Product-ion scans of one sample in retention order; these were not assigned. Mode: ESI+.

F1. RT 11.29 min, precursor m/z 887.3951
158.9667 ... 129; 226.9512 ... 135; 441.2969 ... 145; 469.3276 ... 137; 494.5692 ... 171; 548.2419 ... 160; 549.2505 ... 323; 550.2579 ... 259; 591.2551 ... 538; 592.2648 ... 209; 608.2601 ... 384; 609.2708 ... 1000; 610.2722 ... 645; 611.2740 ... 212

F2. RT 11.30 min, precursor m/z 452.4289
133.9771 ... 456; 136.1487 ... 728; 245.1165 ... 489; 245.9460 ... 467; 254.2821 ... 826; 327.2366 ... 543; 382.3073 ... 587; 393.2240 ... 543; 398.0687 ... 554; 413.2662 ... 576; 413.3188 ... 565; 436.4936 ... 467; 450.2817 ... 511; 450.3428 ... 1000

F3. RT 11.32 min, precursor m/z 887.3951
265.9632 ... 132; 455.3140 ... 102; 494.5679 ... 253; 495.5729 ... 137; 521.2513 ... 149; 531.2395 ... 151; 548.2374 ... 197; 549.2474 ... 377; 559.2350 ... 179; 591.2596 ... 598; 592.2608 ... 241; 608.2599 ... 436; 609.2704 ... 1000; 610.2728 ... 820

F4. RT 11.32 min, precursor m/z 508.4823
155.0682 ... 285; 188.1028 ... 512; 226.9526 ... 302; 256.2980 ... 320; 271.3251 ... 285; 437.2350 ... 361; 441.2965 ... 610; 442.2990 ... 553; 443.3068 ... 454; 459.2318 ... 308; 469.3282 ... 1000; 470.3323 ... 454; 471.0967 ... 320; 506.5278 ... 279

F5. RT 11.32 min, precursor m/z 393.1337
158.9625 ... 1000; 168.0319 ... 731; 199.0642 ... 567; 226.9569 ... 821; 265.1473 ... 567; 311.1183 ... 597; 327.2502 ... 522; 355.0192 ... 627; 390.2632 ... 1000; 391.2083 ... 851; 391.2581 ... 672

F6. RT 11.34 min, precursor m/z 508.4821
256.2637 ... 560; 256.3003 ... 447; 284.3223 ... 360; 318.8127 ... 340; 341.1930 ... 327; 394.1619 ... 427; 438.2408 ... 320; 441.2905 ... 887; 442.2998 ... 440; 443.3017 ... 447; 469.3279 ... 1000; 470.3264 ... 353; 505.3329 ... 427; 506.5846 ... 547

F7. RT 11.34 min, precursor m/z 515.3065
55.9955 ... 101; 193.1203 ... 1000; 194.1222 ... 151; 208.0776 ... 99; 226.9513 ... 258; 237.1084 ... 594; 332.9293 ... 103; 362.9169 ... 115; 379.9119 ... 155; 416.8929 ... 117; 439.2053 ... 101; 471.9859 ... 107; 512.4657 ... 167; 513.4099 ... 242

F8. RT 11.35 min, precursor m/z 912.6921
158.9615 ... 61; 226.9543 ... 110; 469.3324 ... 51; 494.5623 ... 1000; 495.5677 ... 382; 496.5697 ... 124; 522.5940 ... 48; 538.2500 ... 60; 581.2134 ... 50; 631.2505 ... 165; 632.2499 ... 62; 909.5516 ... 70; 910.5480 ... 76; 910.6456 ... 48

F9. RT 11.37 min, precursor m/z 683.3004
169.0802 ... 605; 184.1210 ... 651; 191.0945 ... 616; 226.9494 ... 1000; 230.1142 ... 628; 234.1952 ... 791; 283.2659 ... 651; 362.9261 ... 907; 379.9143 ... 977; 447.8988 ... 907; 498.8227 ... 930; 531.2252 ... 593; 613.3344 ... 849; 614.3407 ... 744

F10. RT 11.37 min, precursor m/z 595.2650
156.0742 ... 362; 173.0780 ... 397; 226.9458 ... 560; 252.8778 ... 723; 325.0139 ... 362; 341.4021 ... 347; 362.9299 ... 603; 470.2360 ... 333; 525.2839 ... 1000; 538.5780 ... 404; 551.2188 ... 333; 551.3439 ... 404; 553.4479 ... 943; 574.5827 ... 390

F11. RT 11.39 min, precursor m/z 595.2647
129.9876 ... 923; 132.9927 ... 567; 226.9524 ... 663; 242.2486 ... 509; 307.9741 ... 519; 353.9250 ... 606; 395.1626 ... 567; 524.3099 ... 519; 525.2896 ... 673; 529.0778 ... 490; 547.2654 ... 750; 553.4510 ... 1000; 554.4519 ... 673; 589.3937 ... 509

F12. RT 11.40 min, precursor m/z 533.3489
158.9625 ... 344; 200.9919 ... 319; 226.9500 ... 756; 420.7908 ... 319; 467.1828 ... 337; 471.8045 ... 450; 496.5954 ... 331; 509.3140 ... 419; 530.4655 ... 306; 530.5302 ... 1000; 531.2925 ... 512; 531.3710 ... 687; 531.5257 ... 375; 531.5932 ... 337

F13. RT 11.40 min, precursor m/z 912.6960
158.9668 ... 66; 226.9490 ... 155; 430.9130 ... 64; 455.3078 ... 59; 494.5646 ... 1000; 495.5670 ... 455; 496.5703 ... 89; 522.5944 ... 59; 581.2156 ... 98; 631.2508 ... 56; 632.2603 ... 76; 639.2811 ... 73; 909.5486 ... 89; 910.5482 ... 72

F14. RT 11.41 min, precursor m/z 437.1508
184.8883 ... 1000; 222.1290 ... 662; 226.9536 ... 564; 242.2862 ... 549; 284.2962 ... 535; 320.8693 ... 535; 348.3546 ... 859; 358.1760 ... 704; 371.1571 ... 747; 389.1868 ... 634; 434.1335 ... 620; 434.3906 ... 775; 435.0793 ... 648; 435.2867 ... 817

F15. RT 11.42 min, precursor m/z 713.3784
151.1376 ... 221; 226.9491 ... 1000; 227.9590 ... 230; 319.1493 ... 221; 361.1196 ... 252; 487.3100 ... 230; 495.2756 ... 248; 567.3198 ... 216; 647.3928 ... 216; 682.9007 ... 216; 709.4791 ... 243; 711.4287 ... 725; 711.5792 ... 284; 713.3802 ... 261

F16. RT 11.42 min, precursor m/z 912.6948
226.9535 ... 188; 265.9653 ... 137; 404.9128 ... 58; 469.3277 ... 100; 494.5660 ... 1000; 495.5681 ... 359; 496.5745 ... 92; 537.2460 ... 108; 613.2291 ... 90; 631.2504 ... 85; 632.2500 ... 141; 909.5546 ... 70; 909.6491 ... 66; 910.5512 ... 114

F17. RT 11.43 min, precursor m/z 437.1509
217.1039 ... 440; 218.9182 ... 532; 252.8935 ... 495; 282.3266 ... 486; 320.8624 ... 752; 370.0872 ... 504; 370.2557 ... 459; 374.2628 ... 642; 434.2230 ... 495; 434.2852 ... 826; 434.7470 ... 541; 435.1894 ... 605; 435.2323 ... 651; 435.2910 ... 1000

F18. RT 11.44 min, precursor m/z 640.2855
129.0592 ... 561; 226.9533 ... 682; 243.9491 ... 627; 275.1044 ... 561; 283.2645 ... 1000; 284.2692 ... 660; 309.2748 ... 561; 311.2893 ... 967; 313.3018 ... 605; 327.1927 ... 550; 362.9280 ... 539; 570.3204 ... 945; 597.0083 ... 561; 637.4402 ... 616

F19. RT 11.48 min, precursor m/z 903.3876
158.9620 ... 473; 226.9505 ... 1000; 294.9405 ... 253; 362.9278 ... 349; 504.2411 ... 253; 521.2505 ... 335; 537.2537 ... 244; 539.2569 ... 258; 565.2417 ... 255; 581.2792 ... 302; 625.2597 ... 489; 626.2669 ... 225; 634.8759 ... 262; 770.8561 ... 211

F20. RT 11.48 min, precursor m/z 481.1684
158.9615 ... 129; 222.0957 ... 164; 227.2018 ... 172; 229.2761 ... 126; 239.2749 ... 126; 243.9392 ... 187; 441.1842 ... 144; 441.2928 ... 1000; 442.2985 ... 492; 446.7902 ... 134; 447.3794 ... 649; 448.3881 ... 157; 461.0475 ... 126; 479.2722 ... 187

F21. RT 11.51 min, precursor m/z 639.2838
122.0957 ... 644; 130.1624 ... 441; 165.0162 ... 407; 177.1602 ... 398; 226.9504 ... 1000; 255.2345 ... 458; 265.9586 ... 653; 283.2602 ... 568; 359.2121 ... 416; 371.2327 ... 517; 456.8239 ... 458; 516.7241 ... 466; 569.3121 ... 831; 637.3915 ... 627

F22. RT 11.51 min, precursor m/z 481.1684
110.0970 ... 211; 133.0892 ... 215; 217.1713 ... 177; 235.1349 ... 158; 279.1325 ... 196; 343.1262 ... 181; 390.1748 ... 170; 414.2691 ... 287; 441.2990 ... 1000; 442.2959 ... 257; 447.3778 ... 287; 479.2147 ... 170; 479.2467 ... 234; 479.3475 ... 223

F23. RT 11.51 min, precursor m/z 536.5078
122.1001 ... 679; 136.1158 ... 461; 176.1525 ... 470; 204.1158 ... 443; 226.9542 ... 496; 259.1118 ... 504; 265.9623 ... 1000; 362.9253 ... 452; 401.9260 ... 609; 494.5320 ... 600; 520.5928 ... 713; 533.5727 ... 583; 534.5615 ... 522; 534.5729 ... 722

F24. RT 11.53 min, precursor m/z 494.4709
242.2844 ... 1000; 270.3157 ... 681

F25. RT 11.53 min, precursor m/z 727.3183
158.9644 ... 610; 197.9792 ... 397; 226.9516 ... 468; 245.1316 ... 397; 277.1414 ... 333; 291.1888 ... 362; 304.9680 ... 383; 331.1523 ... 369; 333.1697 ... 440; 352.9040 ... 347; 388.8492 ... 355; 685.4343 ... 1000; 687.4410 ... 347; 725.4424 ... 454

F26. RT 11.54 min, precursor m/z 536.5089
129.9868 ... 827; 265.9618 ... 543; 270.3297 ... 362; 284.2827 ... 457; 294.9394 ... 414; 336.9104 ... 370; 401.9323 ... 629; 403.1220 ... 543; 451.2017 ... 362; 463.4616 ... 388; 469.3320 ... 457; 533.3656 ... 1000; 533.8170 ... 370; 534.4529 ... 388

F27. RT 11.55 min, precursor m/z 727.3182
107.9669 ... 371; 125.0351 ... 378; 184.8869 ... 518; 216.9276 ... 329; 226.9497 ... 462; 247.1258 ... 329; 311.1806 ... 413; 360.2189 ... 329; 473.2142 ... 364; 685.4344 ... 1000; 687.4858 ... 441; 705.4948 ... 343; 724.5031 ... 343; 725.4307 ... 420

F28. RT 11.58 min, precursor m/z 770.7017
158.9638 ... 178; 226.9525 ... 1000; 260.8794 ... 123; 286.1676 ... 119; 299.0197 ... 110; 362.9248 ... 268; 430.9146 ... 399; 494.5545 ... 117; 498.8990 ... 423; 499.9022 ... 137; 566.8906 ... 270; 634.8706 ... 266; 702.8574 ... 119; 767.5379 ... 149

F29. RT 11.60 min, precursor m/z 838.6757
158.9677 ... 112; 226.9518 ... 1000; 294.9362 ... 117; 362.9241 ... 236; 430.9120 ... 165; 448.9183 ... 89; 469.3496 ... 79; 566.8871 ... 411; 567.8852 ... 93; 585.4593 ... 83; 634.8779 ... 159; 702.8652 ... 322; 770.8527 ... 79; 771.4922 ... 129

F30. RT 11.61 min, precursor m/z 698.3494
158.9646 ... 351; 226.9511 ... 793; 260.1509 ... 181; 311.2965 ... 797; 362.9315 ... 445; 430.9102 ... 1000; 455.1884 ... 181; 527.2220 ... 208; 530.2695 ... 177; 563.9219 ... 177; 566.8904 ... 393; 695.4947 ... 215; 696.4604 ... 276; 696.5244 ... 177

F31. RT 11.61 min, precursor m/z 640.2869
216.9296 ... 353; 226.9517 ... 539; 265.9604 ... 1000; 283.2559 ... 539; 350.1807 ... 346; 365.9305 ... 340; 570.3012 ... 385; 605.9349 ... 430; 637.3883 ... 513; 637.4302 ... 417; 637.5410 ... 372; 637.5793 ... 391; 638.2198 ... 500; 638.6734 ... 500

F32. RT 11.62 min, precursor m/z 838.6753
158.9630 ... 121; 226.9513 ... 1000; 265.9663 ... 130; 291.1852 ... 136; 294.9363 ... 112; 362.9243 ... 266; 430.9147 ... 248; 494.5737 ... 110; 498.9003 ... 115; 566.8860 ... 364; 634.8770 ... 281; 702.8678 ... 344; 770.8372 ... 100; 772.4791 ... 162

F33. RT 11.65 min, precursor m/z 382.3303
128.1113 ... 746; 158.9641 ... 587; 181.0802 ... 936; 213.0762 ... 587; 243.9563 ... 904; 285.0443 ... 778; 287.1210 ... 778; 296.3349 ... 825; 317.9502 ... 635; 324.3261 ... 936; 339.2809 ... 635; 344.1475 ... 1000; 367.2108 ... 714; 379.2111 ... 635

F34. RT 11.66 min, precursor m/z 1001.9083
226.9514 ... 218; 265.9596 ... 95; 320.8700 ... 72; 369.8379 ... 53; 391.8938 ... 58; 484.1775 ... 60; 494.5645 ... 1000; 495.5669 ... 441; 496.5657 ... 93; 498.9104 ... 73; 509.5847 ... 55; 702.8542 ... 69; 998.6841 ... 62; 999.6528 ... 69

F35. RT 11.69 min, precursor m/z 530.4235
158.9615 ... 676; 216.9285 ... 303; 226.9501 ... 1000; 253.1126 ... 270; 259.1027 ... 346; 263.0414 ... 297; 314.3403 ... 357; 340.3569 ... 254; 363.1649 ... 319; 420.8737 ... 270; 463.2869 ... 254; 527.5593 ... 735; 528.4615 ... 292; 528.5466 ... 795

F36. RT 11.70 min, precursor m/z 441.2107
209.0355 ... 359; 228.8374 ... 462; 282.3105 ... 368; 286.3470 ... 376; 315.1119 ... 376; 372.1542 ... 393; 398.3307 ... 376; 419.2464 ... 445; 438.2405 ... 898; 438.4985 ... 1000; 439.1487 ... 376; 439.2373 ... 684; 439.2707 ... 445; 439.5087 ... 992

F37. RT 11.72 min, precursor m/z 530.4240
133.0941 ... 277; 177.1156 ... 272; 180.1529 ... 326; 226.9519 ... 1000; 257.9893 ... 266; 271.3324 ... 288; 312.3261 ... 277; 319.1625 ... 353; 363.1688 ... 282; 416.2206 ... 266; 527.2800 ... 282; 527.5620 ... 946; 528.4014 ... 282; 528.5618 ... 413

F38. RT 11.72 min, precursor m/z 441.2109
145.1149 ... 632; 226.9509 ... 575; 276.9763 ... 563; 287.1491 ... 575; 317.0898 ... 494; 342.2797 ... 460; 371.1626 ... 782; 399.2249 ... 471; 424.3428 ... 506; 436.1017 ... 735; 438.2383 ... 643; 438.4966 ... 804; 439.2362 ... 1000; 439.2781 ... 965

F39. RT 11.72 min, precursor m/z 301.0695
167.1461 ... 692; 184.8924 ... 788; 188.9899 ... 673; 232.9801 ... 731; 240.2404 ... 904; 241.2191 ... 692; 260.2861 ... 866; 283.1839 ... 943; 292.0934 ... 827; 299.1103 ... 750; 299.1376 ... 846; 299.2181 ... 1000

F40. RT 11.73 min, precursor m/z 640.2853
136.1099 ... 832; 153.0077 ... 552; 158.9607 ... 552; 226.9509 ... 570; 283.2577 ... 813; 283.2793 ... 645; 300.9958 ... 626; 311.2928 ... 664; 312.3100 ... 486; 365.2233 ... 486; 429.2389 ... 486; 443.0482 ... 524; 621.6672 ... 552; 638.6794 ... 1000

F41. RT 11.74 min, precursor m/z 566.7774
90.9820 ... 84; 158.9642 ... 330; 226.9524 ... 1000; 265.9579 ... 125; 294.9396 ... 251; 362.9268 ... 838; 363.9315 ... 96; 430.9157 ... 834; 498.8835 ... 115; 499.4259 ... 136; 510.5612 ... 167; 530.5271 ... 145; 563.3478 ... 101; 564.6125 ... 170

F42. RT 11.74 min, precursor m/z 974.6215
158.9629 ... 143; 226.9528 ... 1000; 227.9527 ... 112; 243.9373 ... 148; 362.9222 ... 187; 430.9150 ... 96; 452.5214 ... 96; 494.5640 ... 109; 523.5966 ... 143; 566.8834 ... 100; 702.8706 ... 178; 770.8522 ... 237; 838.8376 ... 164; 911.8007 ... 98

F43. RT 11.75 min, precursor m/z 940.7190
150.1365 ... 101; 226.9509 ... 673; 243.9466 ... 101; 265.9677 ... 105; 265.9996 ... 103; 363.0665 ... 101; 388.1934 ... 113; 494.5654 ... 297; 495.5695 ... 202; 522.5941 ... 1000; 523.5995 ... 350; 541.3388 ... 115; 673.8962 ... 103; 741.8744 ... 166

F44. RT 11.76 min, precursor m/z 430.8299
158.9637 ... 230; 178.1157 ... 41; 197.9715 ... 36; 226.9525 ... 1000; 227.9566 ... 53; 228.9583 ... 50; 265.9610 ... 36; 311.2918 ... 74; 366.7924 ... 36; 415.2558 ... 51; 428.3413 ... 56; 429.1668 ... 42; 429.2436 ... 63; 429.3163 ... 196

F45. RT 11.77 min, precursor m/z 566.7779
158.9636 ... 555; 226.9519 ... 1000; 268.3027 ... 129; 294.9400 ... 353; 314.3535 ... 108; 362.9280 ... 890; 363.9309 ... 133; 430.9175 ... 434; 431.9132 ... 129; 498.8975 ... 119; 522.5500 ... 164; 530.5279 ... 152; 563.6182 ... 114; 564.6520 ... 127

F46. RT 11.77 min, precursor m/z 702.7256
158.9649 ... 383; 201.0493 ... 155; 226.9525 ... 1000; 362.9262 ... 633; 430.9160 ... 851; 461.2470 ... 160; 479.2536 ... 277; 566.8748 ... 310; 591.3865 ... 272; 592.3996 ... 166; 665.4341 ... 149; 698.9872 ... 228; 699.3936 ... 291; 700.4406 ... 193

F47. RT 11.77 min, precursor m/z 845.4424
149.0585 ... 248; 158.9636 ... 278; 226.9543 ... 1000; 232.9835 ... 215; 470.9345 ... 226; 523.6064 ... 400; 621.3784 ... 267; 673.4777 ... 233; 733.4909 ... 304; 770.8373 ... 281; 785.5939 ... 248; 842.6451 ... 226; 843.5060 ... 359; 843.6613 ... 378

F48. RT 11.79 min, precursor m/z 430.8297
133.0896 ... 59; 141.1653 ... 59; 156.9939 ... 54; 158.0303 ... 60; 158.9640 ... 226; 197.9768 ... 68; 226.9519 ... 1000; 227.9571 ... 64; 294.9358 ... 58; 311.2937 ... 78; 362.9280 ... 148; 375.2087 ... 56; 429.2418 ... 65; 429.3152 ... 210

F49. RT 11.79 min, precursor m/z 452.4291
109.1035 ... 691; 200.8684 ... 764; 209.0471 ... 779; 216.9227 ... 720; 226.9514 ... 720; 228.2647 ... 764; 255.1620 ... 705; 339.1613 ... 691; 381.3080 ... 794; 391.1906 ... 735; 403.2069 ... 1000; 413.2639 ... 882; 419.2549 ... 750; 450.2607 ... 720

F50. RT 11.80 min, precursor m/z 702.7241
158.9651 ... 362; 226.9507 ... 1000; 311.2068 ... 95; 362.9265 ... 218; 430.9130 ... 540; 431.9152 ... 214; 498.9019 ... 187; 566.8832 ... 111; 591.3826 ... 192; 592.3956 ... 108; 593.3752 ... 113; 610.8243 ... 87; 670.4681 ... 121; 700.1386 ... 88

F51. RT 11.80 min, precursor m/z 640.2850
127.0374 ... 335; 130.1577 ... 426; 136.1139 ... 1000; 150.0585 ... 277; 190.1022 ... 303; 265.9639 ... 420; 283.2636 ... 724; 405.1432 ... 277; 526.4281 ... 282; 553.3028 ... 319; 569.3112 ... 505; 595.5034 ... 309; 611.3753 ... 314; 638.6013 ... 484

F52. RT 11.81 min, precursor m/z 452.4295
141.0705 ... 561; 189.0196 ... 671; 226.9533 ... 585; 254.2943 ... 744; 297.3434 ... 597; 320.8635 ... 1000; 329.1745 ... 610; 371.1658 ... 817; 382.9489 ... 622; 419.3476 ... 561; 421.7267 ... 683; 449.2793 ... 597; 450.2345 ... 573; 450.7413 ... 719

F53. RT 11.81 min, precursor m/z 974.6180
127.1493 ... 136; 226.9509 ... 1000; 286.3062 ... 116; 362.9278 ... 369; 430.9153 ... 277; 434.0463 ... 120; 470.3386 ... 120; 494.5754 ... 246; 522.5913 ... 165; 566.8840 ... 185; 634.8608 ... 157; 702.8624 ... 218; 770.8503 ... 220; 838.8427 ... 177

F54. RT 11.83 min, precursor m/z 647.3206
136.1137 ... 813; 213.0735 ... 298; 226.9541 ... 824; 362.9273 ... 654; 430.9117 ... 622; 443.9830 ... 271; 447.8997 ... 468; 462.2592 ... 287; 535.3251 ... 1000; 536.3346 ... 596; 566.8903 ... 292; 609.4916 ... 346; 643.4815 ... 367; 645.3708 ... 489

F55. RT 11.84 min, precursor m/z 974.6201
226.9514 ... 1000; 265.9603 ... 135; 265.9863 ... 216; 294.9348 ... 264; 362.9233 ... 382; 430.9057 ... 171; 469.3249 ... 164; 494.5583 ... 129; 498.9076 ... 111; 566.8910 ... 140; 583.8813 ... 109; 702.8615 ... 222; 838.8386 ... 187; 940.8029 ... 111

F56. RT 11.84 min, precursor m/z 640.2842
131.1666 ... 578; 181.0726 ... 700; 226.9516 ... 655; 232.1908 ... 567; 235.1322 ... 555; 261.2241 ... 633; 311.2963 ... 1000; 369.0816 ... 666; 501.3843 ... 578; 509.0232 ... 544; 521.5899 ... 567; 570.3127 ... 900; 606.9152 ... 666; 637.4474 ... 555

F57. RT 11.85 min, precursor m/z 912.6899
150.1290 ... 107; 226.9510 ... 248; 270.9749 ... 135; 362.9227 ... 128; 376.1841 ... 103; 406.8950 ... 101; 434.9633 ... 109; 469.9215 ... 152; 494.5636 ... 1000; 495.5763 ... 109; 496.5799 ... 103; 522.5956 ... 221; 770.8500 ... 99; 909.6442 ... 174

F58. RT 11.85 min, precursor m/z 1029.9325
226.9497 ... 212; 243.9443 ... 109; 342.2205 ... 115; 362.9523 ... 90; 369.1198 ... 94; 509.5535 ... 95; 521.7899 ... 92; 522.5970 ... 1000; 523.0826 ... 92; 523.5991 ... 601; 524.6085 ... 97; 815.9063 ... 94; 1026.7133 ... 183; 1027.7268 ... 132

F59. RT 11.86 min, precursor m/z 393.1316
107.0738 ... 288; 158.9613 ... 384; 173.0892 ... 254; 173.1206 ... 316; 198.1809 ... 322; 226.9506 ... 1000; 259.1248 ... 226; 284.2963 ... 299; 304.1448 ... 311; 325.0619 ... 232; 326.0637 ... 299; 391.1873 ... 271; 391.2389 ... 288; 391.2799 ... 277

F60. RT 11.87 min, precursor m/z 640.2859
130.1616 ... 746; 158.9625 ... 589; 226.9511 ... 1000; 231.0066 ... 342; 283.2560 ... 479; 284.2728 ... 363; 311.2941 ... 609; 341.3263 ... 397; 427.2328 ... 384; 550.8240 ... 336; 569.3171 ... 589; 575.2961 ... 356; 590.4870 ... 363; 638.5365 ... 336

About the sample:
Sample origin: Cyanobacteria
Instrument: maXis
Preparation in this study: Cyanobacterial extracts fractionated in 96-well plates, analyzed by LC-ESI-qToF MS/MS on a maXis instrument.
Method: LC-ESI-qToF MS/MS, maXis
Dataset: Cyanobacteria
